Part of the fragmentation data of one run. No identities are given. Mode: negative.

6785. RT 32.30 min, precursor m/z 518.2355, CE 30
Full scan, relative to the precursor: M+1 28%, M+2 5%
103.918 12
148.017 11
174.954 39
385.256 52
415.233 100
416.237 21
429.248 55
473.238 21
502.280 14
518.236 21

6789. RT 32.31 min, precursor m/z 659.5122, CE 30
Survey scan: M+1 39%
78.958 61
102.947 18
121.020 18
124.015 21
140.010 100
146.937 49
190.926 26
436.360 19
443.982 20
659.512 90

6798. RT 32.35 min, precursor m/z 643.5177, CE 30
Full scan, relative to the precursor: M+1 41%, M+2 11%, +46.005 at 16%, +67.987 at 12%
78.957 7
124.015 100
255.884 6
413.758 7
622.555 7
643.518 46

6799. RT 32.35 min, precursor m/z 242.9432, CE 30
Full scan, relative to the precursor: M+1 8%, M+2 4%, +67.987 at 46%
68.960 3
78.958 4
118.964 8
130.982 8
146.960 100
152.904 17
158.977 10
174.955 95
189.007 20
196.969 4

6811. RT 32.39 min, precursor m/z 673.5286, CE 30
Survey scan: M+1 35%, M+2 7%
105.068 5
124.015 100
146.936 6
174.112 6
673.524 26

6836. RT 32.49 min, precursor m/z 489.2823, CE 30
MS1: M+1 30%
102.947 24
146.937 67
147.939 5
174.955 9
190.927 34
357.314 16
401.305 14
445.294 19
446.294 4
489.282 100

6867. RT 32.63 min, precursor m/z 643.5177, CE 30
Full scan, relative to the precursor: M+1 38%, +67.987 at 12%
78.958 5
124.015 100
643.517 45

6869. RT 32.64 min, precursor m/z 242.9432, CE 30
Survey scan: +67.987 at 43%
78.958 4
115.919 6
118.965 4
130.982 9
146.960 100
152.903 16
158.977 5
174.955 92
189.007 19
196.969 4

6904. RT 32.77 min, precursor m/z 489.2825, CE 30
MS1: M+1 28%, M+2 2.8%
102.947 11
146.937 29
174.954 4
190.927 17
357.313 16
401.302 16
402.304 3
445.293 23
446.295 5
489.282 100

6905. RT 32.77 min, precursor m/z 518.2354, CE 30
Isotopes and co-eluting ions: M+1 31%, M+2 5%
385.259 64
386.260 16
415.232 100
416.239 31
429.251 57
430.248 12
460.229 11
473.237 49
474.240 14
518.235 47

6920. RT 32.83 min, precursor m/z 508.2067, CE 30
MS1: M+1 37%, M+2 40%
174.955 6
262.863 3
419.220 100
420.222 19
450.202 19
463.210 30
464.213 7
476.905 4
508.204 15

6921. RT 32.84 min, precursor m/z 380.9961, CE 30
57.372 12
91.576 100
103.919 32
104.470 15
190.573 15
230.986 31
307.602 18

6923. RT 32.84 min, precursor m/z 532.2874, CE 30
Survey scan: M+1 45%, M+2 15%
174.955 44
235.859 25
247.044 22
385.257 37
415.233 39
417.248 100
443.304 90
444.307 25
487.285 75
532.288 44

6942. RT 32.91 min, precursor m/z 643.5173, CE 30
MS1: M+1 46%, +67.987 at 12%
55.957 4
124.015 100
195.872 5
322.124 6
363.658 6
610.193 6
643.517 66

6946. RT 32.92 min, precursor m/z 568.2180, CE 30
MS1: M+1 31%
102.947 12
146.937 36
183.912 16
190.929 15
250.868 14
304.316 13
492.200 100
493.204 16
510.214 36
540.224 79

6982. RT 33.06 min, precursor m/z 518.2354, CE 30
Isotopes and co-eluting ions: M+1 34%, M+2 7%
103.919 10
385.258 68
386.261 8
415.233 100
416.238 27
429.249 78
430.253 17
473.238 50
474.239 10
518.234 32

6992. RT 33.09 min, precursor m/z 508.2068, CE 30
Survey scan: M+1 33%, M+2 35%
188.950 4
249.754 4
318.034 4
419.219 100
420.222 14
450.201 23
451.209 4
463.208 43
464.210 5
508.211 16

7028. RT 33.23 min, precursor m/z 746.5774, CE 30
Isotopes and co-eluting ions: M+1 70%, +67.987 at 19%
224.747 65
453.059 61
483.567 68
589.181 61
700.567 100

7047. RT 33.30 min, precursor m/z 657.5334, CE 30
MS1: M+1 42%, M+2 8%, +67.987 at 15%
78.958 7
79.876 5
124.015 100
132.036 6
146.937 9
200.852 6
548.505 7
657.532 50

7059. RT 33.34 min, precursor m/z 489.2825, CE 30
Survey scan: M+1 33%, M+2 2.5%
102.947 17
146.937 47
174.955 6
190.927 28
357.314 18
358.316 4
401.302 18
445.294 24
446.299 8
489.282 100

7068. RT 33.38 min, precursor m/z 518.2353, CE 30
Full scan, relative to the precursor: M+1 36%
162.951 12
174.955 9
385.259 59
386.261 15
415.233 100
416.238 25
429.249 47
473.237 34
474.241 8
518.240 24

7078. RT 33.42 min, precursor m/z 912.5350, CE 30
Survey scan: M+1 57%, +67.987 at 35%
97.905 17
128.958 90
279.234 57
281.247 100
307.851 20
768.559 48

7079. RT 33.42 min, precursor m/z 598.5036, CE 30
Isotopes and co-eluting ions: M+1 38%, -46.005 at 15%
82.000 14
86.884 14
253.253 22
450.427 15
480.011 14
496.041 14
552.496 100
553.499 49
578.125 14
582.657 14

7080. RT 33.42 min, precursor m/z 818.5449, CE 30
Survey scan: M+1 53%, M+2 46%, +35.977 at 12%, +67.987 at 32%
61.963 11
115.103 13
157.136 12
200.007 13
270.177 13
279.233 63
281.248 100
591.586 14
768.567 30

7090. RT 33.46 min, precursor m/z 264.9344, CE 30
523.523 74
821.666 87
994.394 83
1691.973 91
2530.910 100

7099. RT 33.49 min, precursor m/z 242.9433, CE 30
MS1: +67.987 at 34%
78.958 6
115.919 6
118.965 6
130.983 7
146.960 93
152.903 19
158.976 6
174.955 100
189.007 17

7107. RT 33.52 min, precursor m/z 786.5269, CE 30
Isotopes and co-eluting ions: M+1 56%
78.958 17
150.930 6
152.994 41
175.926 6
281.248 100
282.252 13
283.264 12
417.240 15
699.494 22
700.492 9

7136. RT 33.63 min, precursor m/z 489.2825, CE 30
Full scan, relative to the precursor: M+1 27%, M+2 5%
102.947 25
103.918 4
146.937 74
174.955 10
190.928 37
357.314 26
401.304 20
445.291 25
446.293 8
489.282 100

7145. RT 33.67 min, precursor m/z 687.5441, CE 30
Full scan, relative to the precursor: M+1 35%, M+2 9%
78.958 6
124.016 100
146.937 6
174.955 4
292.328 3
434.034 3
586.842 4
680.765 3
687.543 28

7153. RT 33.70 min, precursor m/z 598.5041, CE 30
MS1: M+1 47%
103.919 8
222.223 6
238.216 7
253.253 29
281.248 9
299.257 9
324.290 12
470.128 5
552.497 100
553.502 33

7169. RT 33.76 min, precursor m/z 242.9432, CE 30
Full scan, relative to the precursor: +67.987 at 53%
78.958 6
115.919 7
118.964 7
130.982 9
146.960 100
152.903 14
158.976 9
174.955 90
189.007 19

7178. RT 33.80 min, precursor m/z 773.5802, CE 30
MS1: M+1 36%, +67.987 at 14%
78.958 64
168.042 100
248.161 8
422.509 10
526.953 9
623.709 9
650.340 10
713.557 98
714.566 19
722.978 13

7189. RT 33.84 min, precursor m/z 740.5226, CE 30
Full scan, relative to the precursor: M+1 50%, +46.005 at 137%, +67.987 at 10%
140.010 12
188.184 7
255.038 6
279.233 77
281.248 100
282.252 17
541.129 8
584.879 7
674.623 7
740.529 18

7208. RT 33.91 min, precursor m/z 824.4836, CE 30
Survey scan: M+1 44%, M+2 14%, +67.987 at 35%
63.936 4
140.011 9
146.937 6
279.233 65
281.248 100
282.251 10
690.523 6
740.523 13

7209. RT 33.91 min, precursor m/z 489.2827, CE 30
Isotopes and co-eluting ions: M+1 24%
92.877 5
102.947 33
103.919 5
146.937 92
174.954 9
190.927 41
357.313 20
401.302 13
445.292 29
489.282 100

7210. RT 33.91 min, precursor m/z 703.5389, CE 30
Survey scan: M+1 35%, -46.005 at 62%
78.958 59
102.947 17
140.011 100
146.937 28
205.858 9
223.086 14
241.216 14
332.013 11
374.834 10
703.543 65

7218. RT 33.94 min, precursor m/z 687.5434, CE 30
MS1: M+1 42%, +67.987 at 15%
78.957 7
124.016 100
146.937 9
262.973 6
394.479 6
438.042 6
580.851 7
588.483 7
687.539 28

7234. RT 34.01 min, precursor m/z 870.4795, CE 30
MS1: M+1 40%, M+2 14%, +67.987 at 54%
143.065 27
164.141 26
196.037 35
225.835 27
279.231 70
281.248 100
409.191 38
560.230 41
622.499 33
870.477 85

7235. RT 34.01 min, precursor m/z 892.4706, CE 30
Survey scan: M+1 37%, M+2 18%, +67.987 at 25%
279.233 73
281.248 100
384.228 16
489.878 14
639.482 16
740.528 41

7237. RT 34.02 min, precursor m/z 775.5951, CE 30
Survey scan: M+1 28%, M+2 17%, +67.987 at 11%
78.957 47
139.165 16
168.042 85
273.225 17
370.961 18
483.966 19
678.221 20
709.757 19
715.573 100
716.574 41

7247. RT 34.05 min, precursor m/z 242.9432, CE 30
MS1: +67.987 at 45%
78.957 6
115.919 5
118.965 7
130.983 8
146.960 100
152.903 12
158.976 6
174.955 86
175.958 6
189.007 21

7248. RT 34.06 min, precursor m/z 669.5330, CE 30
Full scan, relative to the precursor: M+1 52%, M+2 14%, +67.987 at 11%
105.068 7
124.015 100
146.937 10
190.927 11
573.285 8
669.532 45

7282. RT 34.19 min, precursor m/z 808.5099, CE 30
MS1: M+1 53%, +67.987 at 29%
144.017 27
279.233 100
281.247 63
740.513 34
761.983 26

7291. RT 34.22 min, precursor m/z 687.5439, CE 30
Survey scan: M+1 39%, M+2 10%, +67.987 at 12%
78.958 6
124.016 100
174.955 4
254.817 4
362.356 3
416.905 4
687.542 37

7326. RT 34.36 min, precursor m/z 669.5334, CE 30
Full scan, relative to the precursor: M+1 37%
76.954 8
124.015 100
303.370 7
311.717 7
355.182 8
360.770 8
361.390 9
438.145 8
482.886 10
669.532 47

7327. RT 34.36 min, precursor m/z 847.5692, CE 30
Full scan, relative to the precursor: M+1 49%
78.958 31
146.937 15
241.011 50
279.232 100
280.236 62
281.239 19
405.276 56
406.278 49
407.281 17
568.327 15

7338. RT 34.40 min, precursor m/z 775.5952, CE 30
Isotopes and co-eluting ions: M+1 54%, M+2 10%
78.958 72
80.094 12
168.042 100
187.146 11
206.210 11
403.457 11
509.198 12
683.209 13
715.579 76
716.578 37

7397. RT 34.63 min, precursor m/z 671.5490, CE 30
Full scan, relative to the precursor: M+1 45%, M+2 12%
65.076 4
124.016 100
224.271 4
364.083 5
410.864 5
671.548 56

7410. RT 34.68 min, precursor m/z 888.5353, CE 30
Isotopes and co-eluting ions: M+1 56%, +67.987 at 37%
125.833 18
128.958 100
255.233 68
255.776 23
281.249 73
744.561 41

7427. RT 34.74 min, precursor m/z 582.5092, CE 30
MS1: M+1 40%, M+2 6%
102.947 23
146.937 53
190.927 25
207.050 36
209.190 21
262.856 20
265.253 22
308.296 63
536.502 100
537.507 37

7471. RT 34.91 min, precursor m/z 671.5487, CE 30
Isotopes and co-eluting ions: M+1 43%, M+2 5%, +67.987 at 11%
78.957 5
124.016 100
474.773 3
484.565 4
671.549 46

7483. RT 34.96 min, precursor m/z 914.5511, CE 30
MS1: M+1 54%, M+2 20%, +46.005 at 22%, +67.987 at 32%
91.113 7
128.958 71
191.927 7
281.248 100
282.251 13
438.800 7
480.054 7
483.693 8
770.566 30
773.454 8

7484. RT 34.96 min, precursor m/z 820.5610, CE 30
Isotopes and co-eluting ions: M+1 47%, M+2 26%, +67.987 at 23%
76.976 5
141.080 5
174.147 5
181.877 6
281.248 100
282.254 8
770.573 17

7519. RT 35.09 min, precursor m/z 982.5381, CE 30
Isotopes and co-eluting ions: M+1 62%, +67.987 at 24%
112.984 100
114.848 10
281.249 12
435.471 11
479.324 12
559.856 13

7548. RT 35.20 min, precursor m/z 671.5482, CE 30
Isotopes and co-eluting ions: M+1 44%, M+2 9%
78.957 4
124.016 100
373.742 3
520.876 4
671.550 48

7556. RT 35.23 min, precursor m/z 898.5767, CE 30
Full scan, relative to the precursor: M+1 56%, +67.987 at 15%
74.979 10
112.984 100
134.843 11
146.087 11
188.915 12
245.984 11
397.108 13
846.485 16

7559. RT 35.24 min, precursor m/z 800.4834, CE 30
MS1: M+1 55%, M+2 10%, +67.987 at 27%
60.036 9
140.010 10
255.232 81
281.248 100
282.252 13
299.896 10
387.053 10
599.332 9
716.523 19
728.736 11

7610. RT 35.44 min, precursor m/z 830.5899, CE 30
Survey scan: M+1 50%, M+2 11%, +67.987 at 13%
279.232 36
281.248 100
282.251 12
283.264 19
770.566 33
771.570 10

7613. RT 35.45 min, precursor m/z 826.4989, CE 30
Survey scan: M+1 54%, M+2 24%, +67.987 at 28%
281.248 100
282.251 10
742.539 12
743.540 3

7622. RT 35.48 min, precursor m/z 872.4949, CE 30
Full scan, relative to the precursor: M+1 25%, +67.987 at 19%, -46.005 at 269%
164.926 16
196.036 9
279.990 10
281.248 100
282.253 16
298.001 11
401.174 12
411.206 30
562.246 40
872.497 67

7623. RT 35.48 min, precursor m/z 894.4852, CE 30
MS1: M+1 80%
113.150 4
162.842 3
182.159 4
281.248 100
282.252 12
607.343 4
742.540 19
743.542 8
761.847 4

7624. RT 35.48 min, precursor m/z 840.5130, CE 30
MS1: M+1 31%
82.043 10
96.959 75
168.102 9
281.248 100
282.253 16
426.245 10
545.799 10
742.539 36
816.506 12

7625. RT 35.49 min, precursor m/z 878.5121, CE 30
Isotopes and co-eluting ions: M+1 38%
146.880 7
152.009 9
229.906 9
281.248 100
282.250 11
540.232 8
568.186 16
648.854 8
742.539 26
754.653 8

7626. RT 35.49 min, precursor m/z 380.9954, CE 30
60.071 59
83.012 73
119.075 67
151.033 70
172.049 71
180.989 79
230.986 100
306.365 69
360.984 76

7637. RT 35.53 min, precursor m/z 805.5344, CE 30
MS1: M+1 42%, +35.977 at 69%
140.010 5
143.829 5
161.045 4
247.266 4
255.772 4
277.993 4
281.248 100
282.253 6
305.853 5

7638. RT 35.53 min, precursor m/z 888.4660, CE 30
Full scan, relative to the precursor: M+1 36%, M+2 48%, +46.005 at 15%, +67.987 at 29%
78.958 57
196.037 20
281.248 36
281.946 20
285.978 24
532.212 23
534.227 45
550.222 20
578.217 100
796.456 56

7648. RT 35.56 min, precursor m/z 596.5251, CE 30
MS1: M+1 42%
90.980 79
95.989 90
107.990 84
132.847 87
146.936 84
162.932 90
308.294 100
450.431 99
537.210 98

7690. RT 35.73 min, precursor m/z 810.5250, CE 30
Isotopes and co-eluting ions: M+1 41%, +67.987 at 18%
65.039 3
146.838 4
148.913 4
199.852 4
281.248 100
282.251 10
356.218 4
436.283 4
545.905 4
742.540 16

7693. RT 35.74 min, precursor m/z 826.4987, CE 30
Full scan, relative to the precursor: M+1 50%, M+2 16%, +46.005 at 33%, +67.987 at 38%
76.895 8
146.938 9
281.248 100
282.252 8
300.841 9
390.435 9
610.180 10
633.435 10
728.477 9
742.531 20

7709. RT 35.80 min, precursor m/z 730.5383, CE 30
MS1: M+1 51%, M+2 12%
63.996 6
140.010 11
196.037 7
244.170 5
269.248 96
270.252 8
281.248 100
282.250 17
544.433 5
730.538 17

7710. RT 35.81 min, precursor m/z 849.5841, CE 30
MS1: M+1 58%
78.957 17
80.955 10
146.938 13
241.011 36
281.248 100
405.276 75
406.276 14
477.829 14
823.333 15
849.583 83

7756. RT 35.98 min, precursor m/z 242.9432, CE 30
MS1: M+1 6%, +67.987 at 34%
78.958 6
103.919 4
115.919 9
118.965 6
130.982 8
146.960 100
152.903 7
158.977 7
174.955 98
189.007 22

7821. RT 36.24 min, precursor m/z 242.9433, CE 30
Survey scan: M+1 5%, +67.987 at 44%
78.958 4
115.919 12
130.982 12
146.960 95
152.903 6
158.976 8
174.955 100
189.007 18
196.968 4

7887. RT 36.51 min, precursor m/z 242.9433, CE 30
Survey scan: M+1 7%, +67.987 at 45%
78.957 5
115.919 9
118.965 4
130.982 9
146.960 98
152.903 4
158.977 10
174.955 100
175.959 3
189.007 18

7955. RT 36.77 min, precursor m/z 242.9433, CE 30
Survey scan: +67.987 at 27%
73.057 3
78.957 5
115.919 9
118.965 5
130.982 7
146.960 93
152.903 9
158.977 5
174.955 100
189.007 16

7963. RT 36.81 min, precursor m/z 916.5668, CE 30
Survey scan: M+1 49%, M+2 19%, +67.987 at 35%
117.034 12
128.958 90
132.142 15
281.248 100
283.263 33
319.885 17
772.579 27

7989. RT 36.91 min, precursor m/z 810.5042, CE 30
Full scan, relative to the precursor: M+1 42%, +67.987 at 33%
61.913 5
73.885 5
78.957 6
279.232 100
280.236 14
726.546 25

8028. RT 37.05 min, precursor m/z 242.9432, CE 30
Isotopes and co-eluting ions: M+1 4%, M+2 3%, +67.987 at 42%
115.919 7
130.982 9
146.960 95
152.903 6
158.977 8
174.955 100
175.958 3
189.007 21
196.969 4

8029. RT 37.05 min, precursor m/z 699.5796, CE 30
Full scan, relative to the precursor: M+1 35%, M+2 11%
102.947 33
124.015 100
146.937 30
179.142 11
577.304 11
610.968 10
621.984 10
699.580 72

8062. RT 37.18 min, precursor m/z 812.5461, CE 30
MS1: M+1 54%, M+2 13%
263.325 7
279.231 30
280.239 8
281.248 100
282.251 11
283.263 44
417.089 7
728.559 12
744.551 20
745.559 10

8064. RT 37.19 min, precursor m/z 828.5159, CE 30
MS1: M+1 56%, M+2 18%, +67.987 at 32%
155.989 5
219.098 5
252.125 6
281.248 100
282.250 7
283.263 33
284.266 6
534.932 5
544.894 5
744.558 17

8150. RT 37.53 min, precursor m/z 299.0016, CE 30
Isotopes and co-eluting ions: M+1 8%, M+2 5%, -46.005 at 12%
136.908 18
181.011 32
181.897 37
183.912 91
187.941 47
208.838 18
209.005 62
225.001 54
252.995 100
271.007 68

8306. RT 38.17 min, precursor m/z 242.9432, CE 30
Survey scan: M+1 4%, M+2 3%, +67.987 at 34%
78.958 4
115.919 13
118.964 5
130.982 12
146.960 100
152.903 6
158.976 8
174.955 100
189.007 20

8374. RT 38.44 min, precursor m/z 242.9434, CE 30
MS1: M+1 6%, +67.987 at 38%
115.919 11
118.965 6
124.890 3
130.982 8
146.960 90
152.903 13
158.976 8
174.955 100
189.008 17
196.892 5

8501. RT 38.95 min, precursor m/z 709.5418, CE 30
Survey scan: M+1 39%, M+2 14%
63.808 50
67.476 51
91.574 100
91.579 54
91.618 52
127.515 56
177.720 60
247.692 55
304.914 62
516.485 60

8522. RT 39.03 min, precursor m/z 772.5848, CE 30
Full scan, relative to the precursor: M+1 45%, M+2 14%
84.958 5
164.125 6
233.932 6
272.734 6
281.248 100
282.252 8
311.295 39
370.070 7
772.586 12

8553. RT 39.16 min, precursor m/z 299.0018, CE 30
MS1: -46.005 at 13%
99.924 16
181.011 28
181.897 54
183.912 79
187.941 52
194.823 16
209.006 55
225.000 58
252.996 100
271.006 65

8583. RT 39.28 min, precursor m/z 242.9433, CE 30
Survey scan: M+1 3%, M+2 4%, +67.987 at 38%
78.958 3
115.919 14
118.965 4
130.982 10
146.960 100
152.903 8
158.976 11
174.955 95
175.959 4
189.007 22

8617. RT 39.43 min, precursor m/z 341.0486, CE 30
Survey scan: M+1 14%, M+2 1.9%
136.908 22
145.940 20
146.937 20
223.058 47
224.860 26
251.053 62
267.048 65
268.850 20
295.043 100
313.053 96

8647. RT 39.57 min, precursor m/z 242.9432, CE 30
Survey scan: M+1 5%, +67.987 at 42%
115.919 9
122.893 6
130.982 12
131.983 4
146.960 100
152.903 7
152.958 4
158.977 9
174.955 96
189.007 22

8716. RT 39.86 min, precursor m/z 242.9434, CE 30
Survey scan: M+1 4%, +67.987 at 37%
115.919 11
118.965 6
130.982 11
146.960 94
152.903 10
158.977 11
174.955 100
189.007 20
196.967 6
225.151 5

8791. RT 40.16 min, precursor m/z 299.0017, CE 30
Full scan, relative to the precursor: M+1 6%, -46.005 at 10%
103.918 20
166.910 12
181.011 29
181.896 21
183.912 92
187.941 36
209.006 53
225.001 44
252.995 100
271.006 83

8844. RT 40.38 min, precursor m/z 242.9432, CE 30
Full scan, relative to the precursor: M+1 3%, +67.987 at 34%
78.958 4
115.919 13
118.965 5
130.982 8
146.960 91
152.903 6
158.976 10
174.955 100
189.006 16
218.091 3

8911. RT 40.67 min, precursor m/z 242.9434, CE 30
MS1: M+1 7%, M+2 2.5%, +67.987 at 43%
92.109 4
115.919 12
118.965 5
122.893 4
130.982 11
146.960 100
152.903 9
158.977 8
174.955 97
189.007 19

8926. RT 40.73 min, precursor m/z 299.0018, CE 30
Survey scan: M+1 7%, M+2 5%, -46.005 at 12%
136.908 21
181.011 30
181.896 38
183.912 97
187.941 48
194.823 19
209.006 48
225.001 64
252.996 100
271.007 83

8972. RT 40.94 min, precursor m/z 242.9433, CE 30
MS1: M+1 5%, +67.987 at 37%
115.919 16
116.109 3
118.965 6
130.982 10
146.960 90
152.903 10
158.976 10
174.955 100
175.957 5
189.007 20

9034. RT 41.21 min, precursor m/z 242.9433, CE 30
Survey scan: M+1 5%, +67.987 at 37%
78.957 3
115.919 9
130.981 7
146.960 98
151.938 4
152.903 8
158.977 6
174.955 100
189.007 20
225.149 4

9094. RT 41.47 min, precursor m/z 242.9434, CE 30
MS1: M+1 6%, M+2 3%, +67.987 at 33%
78.957 4
110.020 3
115.919 8
124.926 3
130.982 12
146.960 99
152.903 11
158.977 9
174.955 100
189.008 18

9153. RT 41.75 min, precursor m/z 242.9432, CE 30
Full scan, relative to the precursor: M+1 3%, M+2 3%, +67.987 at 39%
115.919 8
118.965 4
130.982 12
146.960 76
152.903 7
158.978 6
174.955 100
189.007 13
196.893 3
206.093 3

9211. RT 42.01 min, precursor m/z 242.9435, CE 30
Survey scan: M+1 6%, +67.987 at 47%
115.919 10
118.965 6
122.892 7
130.982 13
146.960 91
152.903 13
158.977 7
174.955 100
189.007 17
225.147 5

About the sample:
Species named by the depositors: Reticulitermes speratus
Acquired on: Q Exactive
Run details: organism: Reticulitermes speratus; tissue: Secondary queen midgut content; isolate: SQMC_MT548
